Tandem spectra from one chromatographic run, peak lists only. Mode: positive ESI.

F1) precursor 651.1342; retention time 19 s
faint [below 5%]: 317.086. moderate [5-25%]: 316.083	360.044	337.062. intense [above 25% of base peak]: 315.081	359.044	651.135.

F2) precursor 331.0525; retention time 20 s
faint [below 5%]: 153.034	243.071	86.973	174.048	187.110. moderate [5-25%]: 305.069	287.054	251.032	269.047	128.002	169.033	225.054	207.043	126.113	162.997	194.993	151.054. intense [above 25% of base peak]: 331.053.

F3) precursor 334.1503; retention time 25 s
moderate [5-25%]: 214.048	332.037	132.102	203.088	253.043	242.101	171.066	173.065	182.072	204.071	247.064	287.076	199.109	86.095	265.999	271.070. intense [above 25% of base peak]: 203.050	279.051.

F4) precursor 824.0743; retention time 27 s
moderate [5-25%]: 203.053	381.029	201.072	205.057	762.015	353.018	589.439	657.043	523.087	723.133	770.985	609.797	747.001	775.935	165.990	204.059. intense [above 25% of base peak]: 644.006	645.027.

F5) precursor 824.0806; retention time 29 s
moderate [5-25%]: 647.060	645.015	642.941	338.066	629.977	676.065	790.965	623.007	636.501	646.096	727.010	631.013	644.132	403.019	705.975. intense [above 25% of base peak]: 644.011	203.055	646.017.

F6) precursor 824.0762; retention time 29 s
moderate [5-25%]: 645.005	315.080	367.146	807.859	523.001	702.493	674.977	750.019	386.735	164.935	777.995	209.109	504.058	441.991	643.892	644.688. intense [above 25% of base peak]: 644.008	203.054.

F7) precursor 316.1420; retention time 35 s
moderate [5-25%]: 199.068	155.067	300.093	245.102	293.013	196.102	203.054	271.057. intense [above 25% of base peak]: 316.139	182.042	257.075	289.062	151.119.

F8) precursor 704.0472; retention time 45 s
faint [below 5%]: 316.081	533.010	594.799	385.795. moderate [5-25%]: 645.018	644.966	643.952	83.022	163.042	641.898	602.595	643.216	574.063. intense [above 25% of base peak]: 644.007.

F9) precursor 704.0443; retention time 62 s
faint [below 5%]: 644.226	646.008	623.037	643.852	429.085	570.795. moderate [5-25%]: 82.944	647.053	575.882	577.947. intense [above 25% of base peak]: 644.014	645.011.

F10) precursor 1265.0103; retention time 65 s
faint [below 5%]: 858.791	1163.189. moderate [5-25%]: 645.017	643.945	352.987	1062.730	1079.476	799.170	1105.456	1068.642	1148.750. intense [above 25% of base peak]: 644.009.

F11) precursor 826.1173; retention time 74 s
moderate [5-25%]: 205.099	188.071	540.007	203.047	645.013	507.001	542.001	500.719	619.396	668.757	723.996	221.066	249.065	554.894	660.970	690.953. intense [above 25% of base peak]: 622.032	644.006.

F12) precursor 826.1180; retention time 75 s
faint [below 5%]: 499.044	584.133. moderate [5-25%]: 644.006	205.099	249.062	540.002. intense [above 25% of base peak]: 622.027	188.072	623.034.

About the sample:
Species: Homo sapiens
MS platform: maXis
Preparation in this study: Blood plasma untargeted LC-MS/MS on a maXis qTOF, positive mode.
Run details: time: 360 min after dosing; method: LC-MS/MS positive mode maXis; clinical group: before antibiotics; treatment: probe drugs (omeprazole, dextromethorphan, caffeine, midazolam); material: blood plasma
Study: INN - Drug Metabolism Blood
